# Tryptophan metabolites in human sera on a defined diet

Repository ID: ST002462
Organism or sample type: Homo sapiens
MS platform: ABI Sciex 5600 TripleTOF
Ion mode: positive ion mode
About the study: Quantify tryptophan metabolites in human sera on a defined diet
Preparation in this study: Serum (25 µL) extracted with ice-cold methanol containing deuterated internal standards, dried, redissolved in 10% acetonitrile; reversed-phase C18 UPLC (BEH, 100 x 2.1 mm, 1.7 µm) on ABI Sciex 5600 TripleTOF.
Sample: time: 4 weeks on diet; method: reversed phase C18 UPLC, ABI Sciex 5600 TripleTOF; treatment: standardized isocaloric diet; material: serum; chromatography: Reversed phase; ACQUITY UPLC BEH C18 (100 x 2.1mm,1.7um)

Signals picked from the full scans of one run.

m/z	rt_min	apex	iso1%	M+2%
403.826	19.05	2.0e2	61	-
191.162	19.05	1.9e2	-	-
262.282	19.05	1.6e2	-	-
385.327	19.05	1.6e2	57	-
385.881	19.05	1.5e2	-	-
175.165	19.05	1.3e2	-	-
283.207	19.05	1.2e2	-	-
256.293	19.05	1.2e2	-	-
236.193	19.05	1.2e2	-	-
367.347	19.05	1.0e2	-	-
300.178	19.05	1.0e2	-	-
463.394	19.05	9.5e1	-	-
163.164	19.05	9.1e1	-	-
220.203	19.05	8.2e1	-	-
144.010	19.05	7.9e1	-	-
422.816	19.05	6.9e1	-	-
409.802	19.05	5.8e1	-	-
270.309	19.05	5.1e1	-	-
415.828	19.05	4.8e1	-	-
293.242	19.05	4.6e1	-	-
221.176	19.05	4.5e1	-	-
383.362	19.05	3.6e1	-	-
253.208	19.05	3.4e1	-	-
91.020	19.05	3.1e1	-	-
431.437	19.09	4.0e2	45	-
296.328	19.09	3.2e2	-	-
209.175	19.09	2.8e2	-	-
250.204	19.09	2.6e2	-	-
208.190	19.09	2.4e2	-	-
211.191	19.09	2.3e2	-	-
423.821	19.09	2.2e2	58	-
173.149	19.09	2.0e2	-	-
193.177	19.09	1.8e2	-	-
198.206	19.09	1.6e2	-	-
266.201	19.09	1.5e2	-	-
350.335	19.09	1.4e2	-	-
308.330	19.09	1.4e2	-	-
379.289	19.09	1.1e2	-	-
380.291	19.09	8.4e1	-	-
467.428	19.09	8.1e1	-	-
414.824	19.09	7.5e1	-	-
235.194	19.09	7.2e1	-	-
421.806	19.09	7.1e1	-	-
97.961	19.09	6.9e1	-	-
273.197	19.09	6.4e1	-	-
386.333	19.09	4.9e1	-	-
164.161	19.09	4.8e1	-	-
81.527	19.09	4.6e1	-	-
81.075	19.09	4.3e1	-	-
67.046	19.09	3.1e1	-	-
52.009	19.09	3.0e1	-	-
303.246	19.13	5.6e1	-	-
261.159	19.17	8.3e1	-	-
362.308	19.21	1.1e2	-	-
249.212	19.21	7.7e1	-	-
349.328	19.21	4.8e1	-	-
310.342	19.21	3.6e1	-	-
349.222	19.28	6.3e1	-	-
140.082	19.32	6.3e1	-	-
107.094	19.32	3.5e1	-	-
187.078	19.36	9.6e1	-	-
179.124	19.36	8.9e1	-	-
215.148	19.36	8.7e1	-	-
193.139	19.36	4.9e1	-	-
184.903	19.36	3.8e1	-	-
137.109	19.36	3.3e1	-	-
98.000	19.36	2.8e1	-	-
157.098	19.40	4.9e1	-	-
341.133	19.44	2.2e2	-	-
130.019	19.44	2.0e2	-	-
81.943	19.44	1.8e2	-	-
145.049	19.44	1.5e2	-	-
144.996	19.44	1.4e2	-	-
137.976	19.44	1.3e2	-	-
153.068	19.44	1.0e2	-	-
192.960	19.44	1.0e2	-	-
113.044	19.44	8.9e1	-	-
103.964	19.44	8.6e1	-	-
88.021	19.44	8.4e1	-	-
220.206	19.44	8.0e1	-	-
155.122	19.44	6.0e1	-	-
123.129	19.44	4.0e1	-	-
149.073	19.44	3.4e1	-	-
62.986	19.47	2.8e1	-	-
88.987	19.55	4.6e1	-	-
91.021	19.55	3.3e1	-	-
194.139	19.59	1.6e2	-	-
180.008	19.59	1.3e2	-	-
279.188	19.59	9.9e1	-	-
188.074	19.59	7.6e1	-	-
121.035	19.59	3.4e1	-	-
151.090	19.59	3.4e1	-	-
115.100	19.59	3.0e1	-	-
70.946	19.70	2.9e1	-	-
60.084	19.70	2.3e1	-	-
132.015	19.74	4.0e2	-	-
158.018	19.74	3.8e2	-	-
131.942	19.74	2.6e2	-	-
110.017	19.74	2.4e2	-	-
90.513	19.74	1.6e2	-	-
89.514	19.74	4.2e1	-	-
186.003	19.78	5.7e1	-	-
93.078	19.78	2.5e1	-	-
225.284	19.82	1.5e2	-	-
217.882	19.82	1.4e2	-	-
336.168	19.82	8.3e1	-	-
275.917	19.90	4.3e2	-	-
293.887	19.90	3.9e2	-	-
145.047	19.90	2.7e2	-	-
465.496	19.90	2.1e2	-	-
122.031	19.90	1.2e2	-	-
